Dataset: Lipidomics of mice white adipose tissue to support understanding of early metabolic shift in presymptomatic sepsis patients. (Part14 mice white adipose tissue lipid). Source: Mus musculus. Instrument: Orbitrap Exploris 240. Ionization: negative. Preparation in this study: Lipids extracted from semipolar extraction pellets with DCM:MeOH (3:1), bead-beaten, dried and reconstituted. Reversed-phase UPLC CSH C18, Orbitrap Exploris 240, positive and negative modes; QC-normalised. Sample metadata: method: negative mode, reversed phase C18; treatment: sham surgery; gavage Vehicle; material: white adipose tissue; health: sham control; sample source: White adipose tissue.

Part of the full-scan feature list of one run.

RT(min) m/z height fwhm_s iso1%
14.23 227.494 1.5e5 6 -
14.23 1131.639 1.5e5 6 -
14.23 1471.224 1.4e5 4 83
14.24 1420.245 9.9e5 6 112
14.24 849.661 3.8e5 6 69
14.24 1462.196 3.0e5 7 77
14.24 1132.263 1.6e5 3 61
14.24 1125.623 1.4e5 5 -
14.26 995.664 5.6e5 5 62
14.26 1063.653 2.7e5 5 51
14.26 917.648 2.5e5 5 56
14.26 1337.273 2.3e5 5 -
14.26 876.680 2.3e5 6 -
14.26 1057.636 2.1e5 5 52
14.26 1129.263 1.9e5 4 -
14.26 1243.241 1.5e5 7 -
14.26 985.638 1.5e5 4 -
14.26 1072.600 1.5e5 3 -
14.27 989.648 2.5e5 5 62
14.27 1004.612 1.7e5 4 -
14.27 1012.649 1.6e5 3 -
14.29 1308.185 8.9e5 20 114
14.29 1311.186 5.9e5 13 68
14.29 685.543 5.6e5 4 42
14.29 1362.211 4.2e5 8 -
14.29 766.401 3.7e5 3 39
14.29 894.156 3.2e5 8 85
14.29 756.372 3.0e5 3 45
14.29 1179.176 3.0e5 5 -
14.29 1365.211 2.9e5 10 -
14.29 1430.117 2.0e5 9 82
14.29 757.504 1.8e5 3 56
14.29 225.897 1.8e5 12 -
14.29 684.546 1.7e5 3 -
14.29 1443.243 1.4e5 3 126
14.29 299.002 1.3e5 11 -
14.29 803.105 1.3e5 9 -
14.29 940.670 1.3e5 3 -
14.30 1354.192 6.2e5 13 -
14.30 872.682 5.8e5 4 65
14.30 1356.190 4.7e5 13 66
14.30 893.155 3.1e5 7 -
14.30 1162.165 3.0e5 14 41
14.30 1428.113 1.8e5 10 -
14.30 862.653 1.7e5 4 47
14.30 239.949 1.7e5 12 -
14.30 1239.136 1.4e5 3 -
14.31 1415.145 2.8e5 5 74
14.31 1414.154 1.5e5 8 -
14.31 1144.207 1.5e5 3 104
14.32 1276.213 8.1e5 5 103
14.32 1257.287 7.5e5 3 107
14.32 1286.246 3.5e5 3 -
14.32 1288.246 3.3e5 3 71
14.32 1258.151 3.2e5 5 104
14.32 1185.327 1.6e5 3 105
14.32 1326.197 1.5e5 6 120
14.33 1266.173 6.5e5 4 115
14.33 1256.149 1.9e5 5 92
14.33 743.604 1.4e5 3 -
14.33 1481.142 1.2e5 5 107
14.34 711.559 1.7e5 5 59
14.35 1307.275 2.8e5 4 113
14.35 1376.260 1.3e5 5 125
14.36 1426.172 1.5e5 10 -
14.38 1424.174 3.1e5 11 -
14.38 219.845 2.6e5 11 -
14.38 1373.171 1.3e5 11 -
14.40 1421.173 2.8e5 10 111
14.40 205.840 2.4e5 6 -
14.40 261.892 2.2e5 11 -
14.41 709.610 1.0e6 4 44
14.41 760.607 4.7e5 4 46
14.41 781.508 2.9e5 4 59
14.41 771.478 2.6e5 4 59
14.41 207.837 2.4e5 6 -
14.41 1425.173 2.3e5 7 -
14.41 791.536 2.2e5 3 -
14.41 705.597 1.8e5 3 50
14.41 502.137 1.6e5 10 28
14.41 215.868 1.6e5 10 -
14.41 263.889 1.5e5 10 -
14.41 1343.160 1.3e5 11 -
14.42 1345.160 2.5e5 9 77
14.42 1372.170 2.0e5 9 -
14.42 221.842 1.7e5 11 -
14.42 1444.078 1.6e5 5 84
14.42 229.921 1.6e5 10 -
14.43 656.575 3.9e5 4 43
14.43 856.687 2.8e5 4 53
14.43 1344.161 1.7e5 10 -
14.43 676.625 1.6e5 3 53
14.43 734.591 1.6e5 3 -
14.44 1225.227 1.9e5 5 66
14.45 1097.200 6.5e5 4 93
14.45 1187.252 6.2e5 4 109
14.45 1301.245 1.9e5 5 110
14.45 861.704 1.8e5 5 60
14.45 650.609 1.6e5 4 -
14.45 1266.233 1.6e5 5 87
14.46 1484.235 1.0e6 6 115
14.46 1479.203 9.9e5 6 84
14.46 1474.207 9.1e5 6 -
14.46 1307.185 9.0e5 7 -
14.46 1189.247 8.5e5 4 84
14.46 1310.185 7.9e5 22 -
14.46 1252.216 5.5e5 13 41
14.46 1353.194 4.7e5 4 -
14.46 1494.263 4.6e5 5 103
14.46 1370.155 3.7e5 33 -
14.46 1174.292 3.1e5 3 92
14.46 1178.178 2.9e5 5 -
14.46 514.893 2.1e5 7 -
14.46 1341.264 2.0e5 6 61
14.46 299.044 1.8e5 4 -
14.46 1268.231 1.8e5 3 55
14.46 1453.261 1.7e5 9 -
14.46 508.876 1.6e5 5 -
14.46 1443.236 1.5e5 6 87
14.46 1119.211 1.5e5 5 -
14.46 803.197 1.4e5 7 69
14.46 1440.199 1.3e5 14 -
14.47 1463.332 1.1e6 4 119
14.47 240.059 9.7e5 3 11
14.47 1221.131 8.3e5 5 -
14.47 241.056 7.5e5 3 -
14.47 387.097 7.2e5 4 -
14.47 1295.224 6.6e5 5 87
14.47 1099.273 5.9e5 3 85
14.47 1421.346 5.4e5 4 120
14.47 203.087 4.1e5 5 -
14.47 965.194 3.9e5 4 -
14.47 966.194 3.9e5 4 85
14.47 1277.100 3.6e5 3 -
14.47 388.097 3.2e5 3 -
14.47 1396.572 3.0e5 3 -
14.47 298.046 2.9e5 3 -
14.47 1223.131 2.8e5 6 -
14.47 1457.203 2.7e5 20 129
14.47 1173.288 2.3e5 3 -
14.47 1026.252 2.2e5 3 76
14.47 1395.571 2.1e5 3 -
14.47 1025.253 1.9e5 3 -
14.47 203.074 1.7e5 4 -
14.47 875.145 1.7e5 5 68
14.47 1408.324 1.6e5 5 136
14.47 877.215 1.5e5 4 79
14.47 389.094 1.3e5 3 -
14.48 1233.257 4.6e5 5 109
14.48 1293.225 4.6e5 12 -
14.48 1338.268 3.2e5 5 -
14.48 446.906 2.0e5 186 -
14.49 1475.208 1.1e6 6 -
14.49 1488.231 1.0e6 6 66
14.49 1340.266 3.0e5 6 -
14.49 1492.235 1.4e5 5 -
14.52 873.706 2.3e5 6 55
14.55 1384.109 2.7e5 5 91
14.55 1382.110 1.8e5 5 108
14.55 1374.079 1.6e5 5 81
14.55 502.138 1.4e5 10 -
14.55 215.868 1.4e5 10 -
14.56 1361.209 3.7e5 6 119
14.56 1283.194 2.2e5 10 126
14.56 207.837 2.1e5 10 -
14.56 205.840 2.0e5 10 -
14.56 221.842 1.4e5 10 -
14.57 1311.201 3.3e5 8 84
14.57 219.845 2.2e5 10 -
14.57 261.892 1.7e5 6 -
14.57 1444.077 1.7e5 6 64
14.57 1371.163 1.4e5 9 -
14.57 263.889 1.4e5 10 -
14.59 1160.166 7.5e5 7 -
14.59 1162.165 2.3e5 7 -
14.60 1340.195 9.2e5 5 119
14.60 1233.257 5.7e5 5 118
14.60 1330.172 3.3e5 5 106
14.62 1332.171 6.6e5 4 82
14.62 1350.231 6.2e5 4 114
14.62 1331.305 5.5e5 4 107
14.62 1360.261 2.0e5 3 -
14.64 1097.201 3.0e5 7 98
14.64 1301.245 2.1e5 7 108
14.64 1225.226 2.0e5 6 81
14.64 748.402 1.5e5 4 42
14.64 1223.228 1.3e5 6 -
14.68 1026.162 1.5e5 10 -
14.68 576.863 1.3e5 11 -
14.68 966.196 1.3e5 5 -
14.69 224.027 1.1e6 3 8
14.69 225.025 9.1e5 3 -
14.69 297.047 8.7e5 3 -
14.69 1294.225 6.8e5 4 98
14.69 680.620 6.3e5 4 47
14.69 1293.224 5.2e5 4 -
14.69 240.058 4.9e5 3 -
14.69 241.056 3.4e5 3 -
14.69 203.087 2.9e5 4 -
14.69 387.097 2.4e5 3 -
14.69 1495.363 2.1e5 3 115
14.69 670.591 2.0e5 4 44
14.69 1101.271 1.6e5 3 60
14.69 877.215 1.6e5 3 81
14.69 951.234 1.5e5 3 94
14.69 1099.273 1.4e5 3 102
14.69 299.044 1.3e5 3 -
14.69 1247.309 1.3e5 3 82
14.69 965.196 1.3e5 3 -
14.69 203.074 1.2e5 4 -
14.70 1486.354 1.0e6 3 126
14.70 202.079 8.9e5 4 -
14.70 1397.236 6.7e5 5 116
14.70 1220.133 5.8e5 5 63
14.70 1173.289 4.0e5 3 109
14.70 1311.184 3.2e5 3 -
14.70 297.153 1.7e5 67 -
14.70 298.047 1.6e5 4 -
14.70 664.624 1.3e5 3 -
14.71 1217.134 5.8e5 5 112
14.71 743.139 4.6e5 7 64
14.71 1482.343 1.4e5 5 119
14.76 1298.173 3.0e5 3 86
14.76 1297.173 1.7e5 3 -
14.76 1306.208 1.3e5 3 -
14.77 1435.212 1.4e5 8 86
14.78 1311.208 2.6e5 3 -
14.79 239.949 1.4e5 10 -
14.79 788.399 1.4e5 5 41
14.80 713.575 4.3e5 4 44
14.80 784.403 4.1e5 4 45
14.80 794.432 2.6e5 4 42
14.80 1440.193 1.9e5 21 -
14.80 1277.099 1.6e5 5 -
14.80 263.889 1.5e5 8 -
14.80 781.562 1.4e5 4 -
14.81 219.845 2.4e5 8 -
14.81 261.892 2.2e5 8 -
14.81 215.868 1.8e5 8 -
14.81 221.842 1.6e5 9 -
14.81 502.138 1.5e5 8 31
14.82 205.840 2.0e5 9 -
14.82 207.837 1.9e5 9 -
14.82 229.921 1.7e5 8 -
14.82 1173.289 1.5e5 4 115
14.83 1301.247 2.6e5 7 118
14.83 1225.226 2.0e5 8 83
14.85 1188.251 9.7e5 6 100
14.86 1187.251 8.1e5 6 -
14.86 1414.223 7.3e5 3 108
14.86 1406.192 4.2e5 3 89
14.86 1405.326 3.7e5 3 115
14.86 1424.251 3.6e5 3 130
14.86 1097.201 3.5e5 7 103
14.86 1404.192 1.9e5 3 123
14.86 1436.292 1.5e5 3 54
14.86 1223.227 1.4e5 6 106
14.86 1313.212 1.3e5 11 -
14.88 1368.148 1.8e5 5 -
14.88 1025.162 1.5e5 10 -
14.88 1367.147 1.3e5 6 -
14.89 1441.191 2.0e5 21 85
14.89 1253.215 1.9e5 5 -
14.89 1027.160 1.6e5 9 56
14.90 313.078 9.1e5 4 22
14.90 224.027 6.2e5 4 8
14.90 297.047 5.6e5 4 -
14.90 225.025 4.5e5 4 -
14.90 1337.269 3.9e5 15 128
14.90 240.058 1.8e5 4 -
14.90 241.056 1.5e5 4 -
14.90 1248.308 1.4e5 3 107
14.92 694.635 7.3e5 3 47
14.93 684.606 2.1e5 4 49
14.93 711.626 1.4e5 4 43
14.97 1439.193 1.4e5 23 -
14.97 263.889 1.4e5 9 -
14.98 207.837 2.3e5 8 -
14.98 261.892 2.2e5 8 -
14.98 1303.243 1.6e5 5 65
14.98 221.842 1.5e5 9 -
14.99 219.845 2.1e5 9 -
14.99 502.138 1.3e5 8 30
15.00 1097.201 1.7e5 5 110
15.00 1370.199 1.3e5 3 107
15.01 1372.195 2.2e5 3 80
15.01 205.840 2.1e5 8 -
15.01 215.868 1.6e5 9 -
15.01 229.920 1.4e5 8 -
15.09 239.060 7.7e5 4 -
15.09 313.079 5.3e5 5 22
15.09 224.027 3.7e5 4 -
15.09 297.047 3.1e5 4 -
15.09 225.025 2.9e5 3 -
15.09 745.138 1.4e5 9 50
15.17 205.840 2.2e5 8 -
15.17 207.837 2.2e5 8 -
15.18 215.868 1.6e5 8 -
15.19 1421.949 2.6e5 5 86
15.21 263.889 1.6e5 8 -
15.21 229.921 1.4e5 8 -
15.22 502.138 1.6e5 8 34
15.25 1469.946 3.7e5 5 97
15.27 224.027 2.3e5 4 -
15.27 297.047 1.9e5 4 -
15.27 225.025 1.8e5 4 -
15.44 223.028 1.1e6 4 -
15.44 1423.964 1.3e5 5 91
15.44 297.047 1.2e5 4 -
15.44 224.027 1.2e5 5 -
15.47 1449.980 5.0e5 5 91
15.48 1471.962 1.3e5 5 95
15.59 223.028 6.7e5 5 -
15.70 1451.996 1.7e5 5 93
15.93 221.842 1.8e5 64 -
16.18 206.973 8.9e5 14 6
16.18 207.837 3.9e5 13 -
16.18 219.845 2.7e5 48 -
16.18 221.025 2.4e5 13 7
16.18 226.966 2.3e5 99 16
16.18 229.921 2.1e5 87 -
16.18 219.892 1.4e5 15 -
16.19 205.840 3.9e5 13 -
16.19 221.889 1.5e5 80 -
16.21 217.866 1.3e5 134 -
16.44 231.918 1.4e5 64 -
16.44 209.834 1.2e5 17 -
16.45 294.953 1.6e5 149 20
16.46 491.359 1.6e5 13 -
16.46 362.941 1.5e5 208 20
16.70 261.892 3.0e5 281 -
16.70 502.138 2.1e5 272 -
16.70 263.889 2.0e5 267 -
16.71 504.135 1.4e5 287 -
16.88 377.273 1.3e5 284 -
18.77 492.109 1.2e5 227 -
19.38 303.939 1.3e5 244 -
19.50 421.226 1.2e5 267 -
20.09 401.925 1.7e5 150 -
20.25 557.834 1.7e5 3 -
20.55 537.901 1.4e5 97 -
20.66 333.938 2.2e5 149 -
20.68 308.917 1.2e5 25 -
20.69 469.913 1.4e5 110 -
20.71 265.951 2.1e5 204 -
20.92 231.932 2.0e5 266 -
20.94 435.894 1.3e5 119 -
20.96 238.932 2.9e5 209 -
20.96 367.906 2.3e5 155 18
20.96 503.881 1.3e5 26 -
20.99 306.919 3.5e5 178 -
20.99 442.894 2.5e5 74 -
20.99 374.906 2.4e5 111 -
20.99 578.869 2.4e5 66 -
20.99 714.843 1.7e5 7 -
21.00 510.881 2.9e5 66 -
21.00 646.856 1.9e5 37 -
21.01 507.876 2.6e5 8 -
21.01 575.863 2.4e5 7 -
21.01 239.949 2.3e5 4 -
21.01 215.868 2.3e5 74 -
21.01 779.824 2.1e5 4 -
21.01 488.828 1.7e5 11 -
21.01 782.829 1.5e5 8 -
21.02 371.901 5.7e5 9 -
21.02 439.888 3.8e5 10 -
21.02 498.915 3.0e5 7 23
21.02 643.850 2.9e5 7 -
21.02 711.837 2.7e5 7 -
21.02 770.865 1.9e5 7 28
21.02 944.809 1.6e5 5 23
21.02 906.840 1.4e5 5 -
21.03 588.897 1.1e6 5 11
21.03 520.910 1.1e6 7 12
21.03 384.935 1.1e6 8 7
21.03 202.079 9.1e5 11 14
21.03 294.953 8.5e5 9 18
21.03 656.884 7.4e5 5 13
21.03 724.872 5.8e5 6 13
21.03 604.871 4.7e5 6 -
21.03 740.846 4.6e5 4 -
21.03 566.903 4.5e5 6 19
21.03 430.928 3.9e5 7 21
21.03 792.859 3.9e5 6 15
21.03 536.884 3.5e5 7 -
21.03 634.890 3.3e5 7 33
21.03 203.087 3.1e5 8 -
21.03 854.829 2.9e5 5 27
21.03 808.833 2.7e5 4 32
21.03 860.847 2.7e5 5 -
21.03 468.896 2.7e5 6 -
21.03 922.816 2.4e5 5 21
21.03 343.994 2.3e5 13 -
21.03 928.834 2.3e5 5 -
21.03 876.822 2.1e5 5 40
21.03 802.816 2.1e5 5 -
21.03 838.853 1.9e5 5 25
21.03 990.805 1.6e5 5 -
21.03 696.860 1.4e5 9 -
21.03 996.822 1.4e5 5 -
